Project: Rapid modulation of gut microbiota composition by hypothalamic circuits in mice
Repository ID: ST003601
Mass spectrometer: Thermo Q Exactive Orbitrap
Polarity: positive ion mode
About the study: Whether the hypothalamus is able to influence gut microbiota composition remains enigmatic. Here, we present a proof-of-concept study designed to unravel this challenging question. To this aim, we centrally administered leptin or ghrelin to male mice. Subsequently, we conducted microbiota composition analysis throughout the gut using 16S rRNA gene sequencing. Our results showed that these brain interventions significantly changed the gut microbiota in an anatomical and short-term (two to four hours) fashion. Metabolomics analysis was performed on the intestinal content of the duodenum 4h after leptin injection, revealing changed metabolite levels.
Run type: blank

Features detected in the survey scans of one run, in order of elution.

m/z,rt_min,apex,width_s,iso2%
652.411,3.14,4.0e4,42,-
95.036,3.14,1.8e4,19,-
240.944,3.14,1.1e4,13,-
226.144,3.20,2.5e5,13,-
332.331,3.20,1.9e5,13,-
83.081,3.20,1.6e5,19,-
184.133,3.20,1.2e5,19,-
82.053,3.20,6.9e4,29,-
96.057,3.20,5.2e4,23,-
228.159,3.20,4.9e4,16,-
252.159,3.20,3.3e4,13,-
240.195,3.25,1.1e5,13,-
637.468,3.25,1.0e5,16,-
232.191,3.25,5.4e4,32,-
198.149,3.25,4.2e4,19,-
253.908,3.25,2.0e4,87,-
230.248,3.25,2.0e4,81,-
390.259,3.25,1.9e4,42,-
132.055,3.25,1.8e4,107,-
139.096,3.25,1.7e4,36,-
203.862,3.25,1.5e4,19,-
215.933,3.25,1.5e4,36,-
139.112,3.25,1.2e4,26,-
142.123,3.30,4.2e5,13,-
152.071,3.30,3.0e5,16,-
102.066,3.30,1.7e5,13,-
136.062,3.30,1.4e5,129,-
148.112,3.30,5.8e4,16,-
299.182,3.30,5.6e4,113,-
623.453,3.30,5.5e4,16,-
236.201,3.30,3.1e4,16,-
218.154,3.30,2.3e4,78,-
350.326,3.30,2.0e4,23,-
146.137,3.30,1.7e4,58,-
321.166,3.30,1.6e4,42,-
249.844,3.30,1.4e4,23,-
172.089,3.36,2.5e5,16,33
125.015,3.36,7.6e4,16,-
242.139,3.36,5.9e4,23,-
220.089,3.36,2.5e4,13,-
130.097,3.36,2.1e4,84,-
123.941,3.41,3.2e5,372,-
368.425,3.41,2.9e5,13,-
83.040,3.41,1.9e5,103,-
66.034,3.41,1.5e5,16,-
207.057,3.41,1.1e5,16,-
166.042,3.41,9.7e4,16,-
84.044,3.41,7.3e4,13,-
208.133,3.41,6.2e4,16,-
170.110,3.41,4.5e4,32,-
209.054,3.41,3.9e4,16,-
290.211,3.41,3.0e4,10,-
181.059,3.41,2.5e4,13,-
162.066,3.41,2.0e4,87,-
166.086,3.41,2.0e4,26,-
338.254,3.41,1.3e4,29,-
136.112,3.47,3.2e5,16,-
148.993,3.47,3.1e5,61,-
192.944,3.47,7.9e4,23,-
164.967,3.47,3.5e4,26,-
120.038,3.47,3.0e4,13,-
244.998,3.47,2.5e4,23,-
254.160,3.47,1.9e4,62,-
142.061,3.47,1.7e4,36,-
279.093,3.47,1.5e4,29,-
84.057,3.52,4.3e5,16,-
199.975,3.52,2.3e5,19,-
178.078,3.52,1.5e5,13,-
241.002,3.52,1.3e5,19,-
201.976,3.52,9.7e4,19,-
103.011,3.52,7.4e4,16,-
243.002,3.52,7.3e4,19,-
208.918,3.52,7.1e4,23,-
144.988,3.52,5.9e4,85,-
211.952,3.52,4.2e4,23,-
203.971,3.52,4.1e4,16,-
118.985,3.52,2.5e4,16,-
164.107,3.52,2.3e4,42,-
229.199,3.52,1.9e4,16,-
134.986,3.52,1.9e4,42,-
224.892,3.52,1.8e4,114,-
141.983,3.52,1.7e4,36,-
97.067,3.52,1.4e4,49,-
94.053,3.57,4.2e5,32,-
696.436,3.57,2.8e4,36,-
434.286,3.57,1.8e4,49,-
167.126,3.57,1.8e4,42,-
109.522,3.57,1.8e4,71,-
236.006,3.57,1.7e4,23,-
272.185,3.57,1.5e4,16,-
531.407,3.57,1.2e4,32,-
188.084,3.63,2.0e5,16,-
66.034,3.63,1.4e5,20,-
226.144,3.63,1.0e5,19,-
190.081,3.63,7.6e4,16,-
242.284,3.63,5.9e4,13,-
158.073,3.63,5.8e4,19,-
313.983,3.63,4.7e4,42,-
280.227,3.63,4.0e4,19,-
242.150,3.63,1.5e4,16,-
